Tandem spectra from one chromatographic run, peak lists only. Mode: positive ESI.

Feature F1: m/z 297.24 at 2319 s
(297.24 999)
(236.13 295)
(254.41 265)
(297.13 265)
(297.16 265)
(295.12 259)
(109.10 247)
(223.12 235)
(295.16 187)
(68.31 180)
(229.10 169)
(94.65 144)
(69.66 138)
(159.43 102)

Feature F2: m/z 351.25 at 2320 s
(184.07 999)
(351.25 683)
(264.27 601)
(349.19 377)
(160.34 296)
(159.01 265)
(185.08 265)
(349.30 250)
(166.07 240)
(350.99 235)
(343.30 229)
(329.27 209)
(103.14 199)
(187.27 199)
(313.78 199)
(351.29 199)
(264.25 194)
(179.16 189)
(226.21 189)
(104.48 184)
(351.34 178)
(283.13 173)

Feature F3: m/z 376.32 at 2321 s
(376.32 999)
(376.26 391)
(374.30 360)
(332.30 348)
(319.23 316)
(155.95 292)
(238.70 292)
(131.05 285)
(245.24 285)
(141.08 279)
(180.10 254)
(264.17 248)
(335.23 248)
(376.18 242)
(289.17 230)
(312.33 230)
(374.26 230)
(306.08 223)
(374.19 217)
(354.97 211)
(223.90 205)
(340.25 205)

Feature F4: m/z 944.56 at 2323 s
(376.32 999)
(808.58 606)
(810.52 574)
(809.56 566)
(941.61 519)
(806.59 472)
(747.51 456)
(809.60 448)
(809.50 433)
(177.10 393)
(805.57 393)
(327.05 370)
(366.26 370)
(630.55 354)
(625.52 346)
(745.52 346)
(806.54 338)
(807.55 338)
(827.51 338)
(774.50 330)
(425.32 322)
(810.60 322)

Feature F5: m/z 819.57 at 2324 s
(184.07 999)
(146.98 831)
(809.58 471)
(819.61 456)
(819.55 423)
(780.56 394)
(635.49 380)
(151.15 375)
(805.57 360)
(759.52 307)
(808.59 307)
(817.66 298)
(806.58 288)
(817.61 283)
(782.41 264)
(218.02 259)
(591.48 259)
(807.57 255)
(222.11 250)
(282.29 250)
(105.77 245)
(504.36 245)

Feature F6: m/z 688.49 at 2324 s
(686.41 999)
(688.50 779)
(688.41 566)
(378.49 535)
(184.08 496)
(685.45 496)
(686.61 488)
(219.24 401)
(111.11 378)
(685.54 370)
(237.22 362)
(311.26 354)
(466.30 354)
(422.62 346)
(688.35 346)
(226.95 338)
(358.14 338)
(473.11 338)
(109.11 322)
(133.09 315)
(362.16 315)
(547.48 315)

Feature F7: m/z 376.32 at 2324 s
(376.32 999)
(376.25 153)
(154.02 132)
(210.84 123)
(121.10 108)
(139.11 108)
(279.52 104)
(275.21 96)
(141.09 91)
(374.31 91)
(228.79 89)
(203.54 87)
(298.17 87)
(210.53 85)
(335.21 85)
(309.23 83)
(152.05 79)
(172.11 79)
(285.35 79)
(309.19 79)
(266.28 74)
(376.03 74)

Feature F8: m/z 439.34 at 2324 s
(439.34 999)
(371.20 342)
(437.25 310)
(167.04 218)
(112.49 210)
(153.05 189)
(439.26 181)
(439.39 177)
(103.95 169)
(118.12 169)
(283.77 169)
(437.34 165)
(437.22 161)
(370.31 157)
(439.19 153)
(111.12 149)
(433.46 149)
(122.05 145)
(395.44 145)
(423.35 141)
(371.16 133)
(439.22 133)

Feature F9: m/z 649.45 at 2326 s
(649.45 999)
(264.26 216)
(647.43 178)
(184.07 169)
(629.62 137)
(628.59 121)
(646.42 121)
(647.40 112)
(163.01 104)
(630.63 94)
(280.27 92)
(329.25 90)
(369.25 90)
(284.29 83)
(307.24 83)
(343.24 81)
(649.36 81)
(449.26 79)
(470.28 79)
(508.46 79)
(405.22 77)
(494.15 76)

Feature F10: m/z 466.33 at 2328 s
(466.33 999)
(464.31 489)
(295.32 281)
(449.31 251)
(463.30 233)
(98.99 226)
(463.34 219)
(155.02 208)
(294.32 200)
(425.32 193)
(233.22 182)
(264.93 171)
(294.16 168)
(466.46 168)
(399.19 153)
(403.27 153)
(181.08 146)
(402.21 146)
(448.32 135)
(135.00 131)
(114.12 124)
(392.29 124)

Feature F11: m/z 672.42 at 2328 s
(670.61 999)
(672.42 932)
(669.60 694)
(490.35 383)
(468.38 355)
(669.41 344)
(346.23 333)
(270.98 328)
(131.12 316)
(636.88 283)
(184.08 278)
(489.35 278)
(78.22 261)
(449.58 255)
(313.30 244)
(669.55 239)
(173.12 233)
(417.32 233)
(477.23 233)
(535.52 233)
(265.96 228)
(491.37 228)

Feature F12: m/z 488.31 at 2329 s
(488.32 999)
(427.26 468)
(445.26 399)
(485.37 388)
(485.82 319)
(45.53 298)
(176.06 282)
(350.27 282)
(365.31 260)
(486.36 244)
(436.73 234)
(486.31 234)
(215.14 223)
(306.26 223)
(428.25 218)
(347.09 202)
(429.25 202)
(376.21 197)
(261.14 191)
(177.00 181)
(193.25 175)
(429.06 170)

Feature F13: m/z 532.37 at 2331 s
(532.37 999)
(532.34 561)
(532.35 492)
(529.38 452)
(262.25 447)
(137.05 268)
(144.10 263)
(530.36 249)
(146.00 234)
(198.04 234)
(321.21 234)
(518.47 219)
(473.30 214)
(233.08 204)
(120.96 194)
(391.32 194)
(488.48 194)
(518.53 194)
(135.05 189)
(222.15 184)
(281.16 184)
(512.94 184)

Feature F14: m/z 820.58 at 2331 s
(184.07 999)
(806.58 506)
(759.55 356)
(805.54 353)
(807.59 326)
(818.60 316)
(808.57 313)
(760.53 300)
(820.58 296)
(635.51 276)
(763.48 273)
(818.72 240)
(809.60 233)
(804.56 230)
(806.55 226)
(621.48 206)
(816.56 206)
(636.53 200)
(810.59 183)
(225.94 173)
(325.28 173)
(745.51 173)

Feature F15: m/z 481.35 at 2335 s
(481.35 999)
(341.30 412)
(478.32 363)
(479.30 232)
(413.30 192)
(481.67 188)
(481.27 184)
(439.30 179)
(381.28 171)
(481.02 163)
(349.22 159)
(425.30 151)
(183.10 143)
(268.26 143)
(277.11 143)
(479.33 143)
(342.31 139)
(298.27 135)
(431.14 130)
(227.19 126)
(321.91 122)
(301.05 118)

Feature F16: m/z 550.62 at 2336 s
(550.63 999)
(536.50 301)
(184.07 274)
(262.25 203)
(264.28 176)
(548.83 176)
(93.07 135)
(550.39 132)
(134.88 125)
(547.35 122)
(547.54 122)
(184.10 120)
(272.27 120)
(547.48 120)
(547.85 120)
(298.35 115)
(186.07 113)
(252.28 113)
(548.34 113)
(177.06 110)
(548.49 108)
(303.19 103)

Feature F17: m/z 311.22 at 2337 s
(311.22 999)
(309.21 184)
(286.73 161)
(141.08 151)
(192.49 135)
(309.14 133)
(295.11 123)
(91.42 120)
(121.98 118)
(222.17 118)
(227.17 107)
(309.18 105)
(93.69 102)
(163.50 87)
(309.24 84)
(103.28 79)
(119.95 74)
(123.54 38)
(296.30 38)
(99.32 15)

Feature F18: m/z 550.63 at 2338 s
(550.63 999)
(264.27 357)
(536.49 343)
(298.35 223)
(548.34 200)
(461.27 186)
(184.07 177)
(550.33 177)
(550.74 150)
(299.34 140)
(490.18 140)
(104.11 124)
(366.18 108)
(171.12 106)
(481.27 106)
(543.45 106)
(548.85 106)
(261.18 101)
(313.19 101)
(546.45 101)
(548.84 101)
(533.28 99)

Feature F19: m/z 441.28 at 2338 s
(441.28 999)
(439.34 719)
(439.23 491)
(297.23 412)
(438.82 412)
(441.39 394)
(289.86 368)
(399.31 368)
(438.27 350)
(223.03 263)
(399.18 263)
(328.76 254)
(251.20 245)
(415.82 237)
(241.18 228)
(306.25 228)
(108.32 193)
(400.08 175)
(226.78 166)
(425.38 166)
(191.83 131)
(227.99 131)

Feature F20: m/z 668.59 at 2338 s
(668.60 999)
(668.67 613)
(489.35 505)
(613.35 438)
(490.34 427)
(146.98 381)
(666.65 319)
(614.36 314)
(665.42 304)
(311.31 247)
(252.12 232)
(277.20 206)
(665.93 206)
(177.00 201)
(201.31 201)
(376.70 201)
(530.34 201)
(650.45 196)
(666.44 196)
(385.38 190)
(609.39 190)
(668.74 190)

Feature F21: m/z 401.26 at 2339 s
(401.26 999)
(399.32 141)
(399.26 124)
(372.82 111)
(159.67 104)
(358.23 104)
(200.53 100)
(401.32 96)
(401.34 96)
(265.97 92)
(393.95 89)
(137.04 83)
(71.18 80)
(252.22 80)
(119.30 78)
(45.85 76)
(398.99 74)
(173.13 72)
(319.29 65)
(362.31 65)
(306.64 63)
(283.28 59)

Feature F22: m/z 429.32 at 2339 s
(429.32 999)
(427.30 285)
(134.10 172)
(359.14 163)
(207.69 160)
(389.16 147)
(165.09 141)
(123.62 135)
(426.21 135)
(129.99 128)
(429.26 125)
(294.11 119)
(429.36 119)
(226.95 116)
(429.43 116)
(296.66 113)
(311.30 106)
(409.28 106)
(312.30 103)
(429.22 100)
(426.26 94)
(426.51 78)

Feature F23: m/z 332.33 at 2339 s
(332.33 999)
(332.26 523)
(200.15 299)
(329.25 292)
(251.71 285)
(240.27 279)
(307.78 279)
(330.25 245)
(166.16 238)
(168.15 238)
(241.21 238)
(171.62 224)
(330.22 224)
(130.00 211)
(330.39 170)
(286.25 163)
(56.50 156)
(194.89 156)
(332.38 102)
(243.86 75)

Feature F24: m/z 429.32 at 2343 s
(429.32 999)
(329.49 160)
(47.21 156)
(297.24 126)
(348.31 123)
(247.14 117)
(427.22 117)
(427.27 114)
(426.29 108)
(360.12 102)
(226.95 99)
(158.97 96)
(289.82 93)
(327.25 87)
(397.63 87)
(427.31 78)
(238.14 69)
(344.71 63)
(429.18 60)
(174.01 57)
(387.54 54)
(54.82 51)

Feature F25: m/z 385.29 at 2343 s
(385.29 999)
(383.27 269)
(121.96 176)
(59.64 131)
(156.98 131)
(327.24 131)
(262.25 129)
(383.22 126)
(385.24 115)
(284.30 101)
(138.62 98)
(65.31 95)
(304.80 95)
(383.31 92)
(315.01 90)
(320.11 87)
(383.24 87)
(96.76 17)
(361.71 17)

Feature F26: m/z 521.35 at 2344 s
(521.34 999)
(264.26 626)
(506.49 584)
(519.38 520)
(391.18 485)
(518.38 457)
(500.48 436)
(270.34 422)
(519.33 422)
(133.08 394)
(242.25 359)
(268.27 331)
(372.17 331)
(156.18 317)
(512.95 317)
(331.21 310)
(383.43 310)
(481.28 310)
(184.06 302)
(506.57 295)
(521.40 295)
(244.13 289)

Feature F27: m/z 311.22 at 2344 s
(311.22 999)
(309.20 554)
(309.14 338)
(311.25 313)
(159.12 198)
(254.26 198)
(292.70 183)
(159.03 169)
(109.10 162)
(252.66 162)
(263.24 162)
(105.59 155)
(187.16 155)
(215.18 155)
(170.16 151)
(275.42 147)
(309.16 140)
(120.89 137)
(94.82 133)
(127.13 129)
(169.13 122)
(266.18 122)

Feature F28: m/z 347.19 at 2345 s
(347.19 999)
(347.26 291)
(279.23 165)
(346.84 155)
(190.95 146)
(256.17 146)
(255.16 139)
(331.22 132)
(345.21 132)
(101.43 129)
(309.20 126)
(347.11 126)
(289.26 112)
(249.33 109)
(124.48 103)
(257.29 103)
(284.31 99)
(210.05 96)
(233.87 96)
(242.90 86)
(209.87 83)
(242.88 79)

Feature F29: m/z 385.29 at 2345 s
(385.29 999)
(385.37 288)
(256.21 277)
(327.23 271)
(257.24 243)
(351.71 237)
(385.25 231)
(348.29 226)
(345.21 215)
(383.41 215)
(337.11 203)
(135.12 198)
(385.22 198)
(381.10 175)
(383.26 169)
(326.17 158)
(383.38 158)
(383.32 113)
(109.39 56)
(313.70 34)

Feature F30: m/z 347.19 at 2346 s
(347.20 999)
(347.24 371)
(93.57 285)
(347.32 257)
(345.16 252)
(266.29 228)
(263.17 209)
(155.24 195)
(254.27 181)
(262.12 181)
(315.16 166)
(194.75 162)
(286.15 162)
(347.25 138)
(151.56 133)
(249.12 133)
(58.65 124)
(309.23 105)
(171.29 86)
(261.01 67)
(315.25 29)

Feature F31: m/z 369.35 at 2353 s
(369.35 999)
(369.44 742)
(215.18 660)
(105.07 477)
(347.01 467)
(111.12 458)
(119.08 440)
(135.12 440)
(147.12 440)
(51.80 431)
(189.17 431)
(175.15 422)
(231.94 412)
(267.27 412)
(77.01 403)
(367.24 403)
(185.07 394)
(255.21 394)
(349.24 394)
(243.21 385)
(329.02 385)
(161.12 358)

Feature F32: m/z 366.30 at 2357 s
(366.30 999)
(99.82 313)
(249.27 313)
(324.40 281)
(215.18 270)
(363.28 270)
(146.07 265)
(184.07 265)
(209.15 265)
(190.11 232)
(364.38 221)
(147.12 216)
(364.31 216)
(300.23 194)
(135.12 189)
(363.24 178)
(245.23 135)
(366.15 130)
(366.35 130)
(227.17 124)
(247.95 124)
(207.33 113)

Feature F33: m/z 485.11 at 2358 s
(485.12 999)
(482.36 235)
(483.30 196)
(445.27 180)
(482.80 169)
(149.13 135)
(483.36 135)
(421.28 117)
(142.07 115)
(473.21 115)
(485.41 115)
(485.34 113)
(446.23 108)
(233.06 99)
(371.80 99)
(351.25 97)
(446.27 97)
(304.73 95)
(125.11 92)
(158.96 92)
(483.39 92)
(327.23 90)

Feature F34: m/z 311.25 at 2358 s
(311.26 999)
(309.13 475)
(158.49 362)
(309.20 350)
(311.30 319)
(309.24 262)
(311.15 262)
(169.09 256)
(158.96 206)
(214.06 194)
(179.18 187)
(146.28 169)
(162.77 162)
(245.22 162)
(247.25 156)
(308.11 156)
(183.01 150)
(126.37 131)
(245.00 131)
(195.95 106)

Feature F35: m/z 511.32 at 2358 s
(511.31 999)
(508.33 414)
(273.17 378)
(436.14 371)
(373.22 335)
(243.11 321)
(511.40 321)
(303.14 314)
(381.27 314)
(451.28 314)
(451.31 285)
(443.34 278)
(495.26 278)
(496.47 278)
(168.53 264)
(449.24 264)
(450.23 257)
(495.45 257)
(133.09 250)
(194.08 250)
(395.03 250)
(495.38 250)

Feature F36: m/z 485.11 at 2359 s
(485.11 999)
(485.37 138)
(101.03 104)
(482.29 104)
(483.35 104)
(160.08 93)
(395.76 91)
(485.34 91)
(470.30 85)
(483.26 85)
(353.41 80)
(445.27 80)
(275.11 78)
(351.24 78)
(153.16 76)
(421.48 76)
(484.93 76)
(412.18 75)
(485.04 73)
(470.43 71)
(298.08 70)
(341.29 70)

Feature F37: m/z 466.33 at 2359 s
(401.26 999)
(225.05 723)
(294.32 608)
(466.33 551)
(299.06 525)
(227.03 487)
(71.89 352)
(300.10 346)
(209.03 340)
(64.91 333)
(210.01 320)
(210.03 314)
(223.07 307)
(373.11 307)
(208.27 301)
(301.06 301)
(356.06 301)
(384.17 295)
(409.24 295)
(142.03 288)
(211.03 288)
(281.04 288)

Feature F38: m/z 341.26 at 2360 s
(341.27 999)
(249.96 496)
(341.19 374)
(170.33 351)
(193.08 320)
(152.09 297)
(339.25 297)
(305.24 290)
(283.26 282)
(123.97 267)
(299.26 244)
(184.08 229)
(124.20 183)
(341.36 183)
(231.72 175)
(257.27 175)
(72.11 168)
(122.51 153)
(304.31 145)
(328.28 92)
(291.81 46)

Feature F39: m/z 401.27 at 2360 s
(401.27 999)
(399.18 247)
(401.34 247)
(401.35 200)
(284.27 187)
(324.56 183)
(399.32 183)
(161.10 174)
(327.59 174)
(374.29 174)
(161.13 166)
(226.95 162)
(336.32 162)
(347.18 162)
(362.07 162)
(399.21 162)
(137.04 145)
(380.33 140)
(399.30 140)
(246.92 136)
(311.29 136)
(401.19 128)

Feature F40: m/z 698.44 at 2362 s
(146.98 999)
(698.43 999)
(184.07 752)
(561.48 395)
(515.38 390)
(698.51 357)
(517.38 351)
(326.85 346)
(365.32 329)
(561.58 291)
(311.31 285)
(269.21 258)
(509.64 258)
(580.39 258)
(635.39 252)
(339.28 247)
(413.39 247)
(694.49 247)
(463.29 241)
(147.06 236)
(642.48 236)
(639.40 230)

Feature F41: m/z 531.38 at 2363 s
(531.39 999)
(531.32 853)
(134.09 569)
(529.37 503)
(529.33 471)
(95.54 430)
(529.27 390)
(195.00 366)
(475.35 366)
(358.46 341)
(190.71 317)
(302.88 292)
(275.09 284)
(263.46 276)
(367.31 260)
(487.27 260)
(531.46 260)
(301.55 252)
(296.77 244)
(471.29 244)
(529.44 244)
(473.22 219)

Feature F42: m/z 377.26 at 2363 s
(377.27 999)
(377.32 614)
(375.30 311)
(121.11 226)
(346.28 226)
(175.11 222)
(345.60 196)
(270.22 181)
(132.02 178)
(143.08 166)
(59.22 163)
(104.06 163)
(205.21 159)
(269.23 159)
(83.06 152)
(321.03 152)
(146.11 148)
(200.11 148)
(309.21 148)
(157.10 144)
(243.23 144)
(274.15 144)

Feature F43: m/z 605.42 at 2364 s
(605.42 999)
(603.41 521)
(543.32 377)
(283.44 303)
(490.40 282)
(184.88 271)
(603.28 223)
(529.93 202)
(602.41 202)
(589.39 197)
(197.97 191)
(262.25 191)
(499.36 191)
(538.34 186)
(605.25 186)
(605.11 181)
(411.21 175)
(311.72 165)
(292.04 159)
(605.52 159)
(401.24 154)
(429.38 149)

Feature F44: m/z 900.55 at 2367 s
(900.55 999)
(717.48 587)
(718.49 332)
(841.49 237)
(146.98 222)
(695.51 175)
(696.51 165)
(719.48 160)
(830.57 160)
(773.49 131)
(834.49 125)
(842.50 125)
(898.56 125)
(806.57 118)
(647.51 116)
(648.50 114)
(91.98 112)
(831.55 103)
(897.49 103)
(147.00 95)
(220.03 95)
(50.38 93)

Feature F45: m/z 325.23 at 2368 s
(325.23 999)
(325.28 288)
(256.46 277)
(323.20 277)
(309.30 209)
(323.17 198)
(95.85 186)
(323.12 181)
(323.22 169)
(46.63 85)
(323.25 68)
(178.62 34)
(268.07 34)

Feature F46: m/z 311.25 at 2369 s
(311.25 999)
(125.11 138)
(110.97 134)
(218.79 122)
(306.91 122)
(149.03 120)
(231.10 120)
(309.18 108)
(200.18 101)
(309.22 101)
(311.17 99)
(309.13 92)
(73.10 85)
(253.07 85)
(311.21 83)
(160.96 74)
(202.39 74)
(309.26 74)
(311.30 71)
(209.46 69)
(138.97 67)
(100.61 64)

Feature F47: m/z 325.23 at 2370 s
(325.23 999)
(291.91 244)
(323.12 184)
(323.24 180)
(323.19 154)
(187.22 146)
(210.54 143)
(184.10 128)
(311.17 128)
(280.46 116)
(321.75 113)
(54.64 109)
(323.30 94)
(323.73 56)
(121.55 23)
(210.26 23)

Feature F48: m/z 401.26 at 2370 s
(401.27 999)
(399.31 546)
(165.11 299)
(399.28 290)
(200.11 252)
(401.16 239)
(174.08 226)
(399.21 218)
(214.13 209)
(359.17 205)
(376.65 201)
(393.77 201)
(203.14 192)
(213.11 188)
(377.45 188)
(137.04 184)
(229.14 175)
(359.23 175)
(267.02 166)
(145.09 162)
(373.19 162)
(322.11 158)

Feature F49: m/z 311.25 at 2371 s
(311.25 999)
(309.13 246)
(141.53 217)
(56.55 214)
(263.15 188)
(311.18 181)
(311.34 156)
(113.88 145)
(138.72 145)
(306.59 141)
(135.19 138)
(152.10 130)
(267.22 130)
(106.16 127)
(123.02 127)
(309.17 116)
(111.88 112)
(226.00 112)
(268.22 109)
(103.74 80)
(47.77 22)
(81.17 22)

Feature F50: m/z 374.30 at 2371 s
(374.30 999)
(180.76 170)
(131.06 164)
(305.28 164)
(374.37 164)
(98.40 150)
(355.27 134)
(202.49 130)
(372.16 124)
(128.71 114)
(310.40 114)
(374.18 114)
(231.87 110)
(148.70 107)
(226.34 107)
(333.16 107)
(372.30 107)
(283.11 104)
(371.36 97)
(371.26 94)
(129.98 80)
(220.26 70)

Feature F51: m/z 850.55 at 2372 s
(717.48 999)
(806.58 575)
(146.98 524)
(184.07 518)
(850.53 512)
(667.46 506)
(804.54 462)
(784.48 431)
(808.56 406)
(850.55 400)
(162.96 393)
(808.60 387)
(673.50 368)
(147.04 350)
(621.50 350)
(848.58 343)
(780.54 337)
(301.21 319)
(621.47 319)
(148.99 306)
(515.22 306)
(622.60 306)

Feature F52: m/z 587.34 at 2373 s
(587.35 999)
(553.82 331)
(575.16 320)
(570.33 310)
(169.07 282)
(569.35 266)
(303.12 244)
(527.37 239)
(214.70 228)
(525.43 228)
(457.27 223)
(206.15 217)
(585.42 212)
(261.39 206)
(273.11 206)
(548.69 206)
(585.52 201)
(271.13 195)
(587.61 190)
(514.78 185)
(226.96 179)
(587.42 179)

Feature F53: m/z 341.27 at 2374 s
(341.26 999)
(60.15 190)
(338.23 190)
(130.77 185)
(195.99 185)
(270.98 185)
(339.25 185)
(339.18 181)
(341.19 156)
(326.32 148)
(339.22 148)
(326.18 143)
(240.23 135)
(143.04 131)
(61.46 105)
(60.27 89)
(301.29 72)
(304.55 63)
(71.82 25)

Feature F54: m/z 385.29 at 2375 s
(385.29 999)
(383.24 191)
(385.23 119)
(122.03 91)
(151.61 86)
(385.55 84)
(363.77 80)
(385.16 77)
(222.02 73)
(367.34 73)
(342.62 72)
(363.15 72)
(310.37 68)
(370.84 66)
(313.44 63)
(369.36 63)
(385.36 63)
(321.14 58)
(181.80 54)
(376.71 51)
(192.58 49)
(217.20 49)

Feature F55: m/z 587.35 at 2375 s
(587.35 999)
(267.14 164)
(457.30 151)
(440.26 141)
(462.87 139)
(156.54 136)
(515.60 114)
(520.79 114)
(585.45 111)
(587.53 111)
(587.21 108)
(406.29 106)
(584.32 106)
(585.53 106)
(299.13 103)
(345.19 93)
(468.27 93)
(252.20 91)
(332.21 91)
(451.30 91)
(485.28 91)
(585.29 91)

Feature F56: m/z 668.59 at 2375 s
(668.59 999)
(289.15 432)
(665.46 395)
(137.13 388)
(666.56 373)
(493.25 358)
(312.31 328)
(668.41 328)
(602.38 320)
(665.41 291)
(665.54 291)
(256.97 261)
(611.37 261)
(666.66 253)
(595.37 239)
(653.41 239)
(666.62 239)
(441.25 231)
(605.27 231)
(668.80 231)
(228.97 224)
(666.38 224)

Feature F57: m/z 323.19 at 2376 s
(323.20 999)
(281.20 487)
(97.89 470)
(321.15 444)
(52.93 393)
(209.03 384)
(321.29 367)
(309.91 359)
(323.15 359)
(305.71 341)
(136.61 316)
(300.06 307)
(268.18 299)
(323.27 265)
(277.46 248)
(307.21 213)
(313.40 162)
(263.15 154)
(108.97 51)

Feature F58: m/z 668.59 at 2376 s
(668.59 999)
(286.94 360)
(100.92 320)
(253.16 308)
(423.20 308)
(388.28 303)
(141.16 274)
(323.19 274)
(666.01 268)
(668.45 268)
(330.28 251)
(541.37 245)
(646.44 234)
(665.40 234)
(665.64 223)
(134.36 217)
(530.27 217)
(491.31 205)
(666.61 205)
(405.25 200)
(666.46 200)
(280.23 188)

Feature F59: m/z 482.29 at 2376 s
(482.30 999)
(108.06 500)
(299.08 472)
(304.72 444)
(341.31 435)
(480.52 426)
(184.07 416)
(482.27 407)
(310.16 398)
(404.51 398)
(246.62 389)
(375.28 389)
(439.28 379)
(304.25 342)
(414.25 324)
(422.27 324)
(351.25 305)
(466.58 305)
(241.82 278)
(482.37 259)
(479.28 240)
(480.34 231)

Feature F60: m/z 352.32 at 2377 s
(335.29 999)
(229.83 564)
(350.23 518)
(186.15 481)
(106.07 435)
(109.10 426)
(177.17 426)
(265.22 416)
(265.28 416)
(209.21 407)
(231.97 407)
(350.30 407)
(295.50 398)
(350.28 389)
(173.97 379)
(317.30 370)
(182.19 361)
(238.23 361)
(273.26 361)
(279.24 361)
(124.99 342)
(184.07 333)

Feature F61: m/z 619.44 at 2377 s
(619.43 999)
(184.08 609)
(619.53 520)
(617.84 404)
(616.56 376)
(164.15 349)
(110.66 322)
(449.34 315)
(144.77 308)
(619.27 301)
(311.30 280)
(612.78 280)
(548.48 274)
(597.32 274)
(617.16 274)
(615.43 267)
(617.26 267)
(323.19 260)
(616.49 253)
(446.05 246)
(587.90 246)
(604.60 240)

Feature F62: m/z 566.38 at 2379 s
(184.08 999)
(566.39 661)
(563.37 598)
(347.26 443)
(436.37 422)
(99.92 380)
(185.07 366)
(428.24 366)
(121.10 359)
(98.98 352)
(125.00 345)
(491.83 331)
(435.31 324)
(564.33 302)
(150.08 295)
(147.06 274)
(215.07 274)
(546.53 274)
(149.08 267)
(158.95 267)
(287.23 260)
(484.36 260)

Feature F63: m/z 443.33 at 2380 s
(443.34 999)
(441.26 393)
(375.33 326)
(436.89 306)
(171.14 293)
(377.26 286)
(378.29 286)
(399.20 286)
(387.22 253)
(441.36 206)
(324.27 193)
(326.10 186)
(405.30 166)
(441.32 120)
(441.79 73)
(128.82 40)
(249.39 40)

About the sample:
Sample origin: Mus musculus
MS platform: maXis
This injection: material: intestine
Dataset: Autism MIA mouse model 20140808
Tags: proteomics
Repository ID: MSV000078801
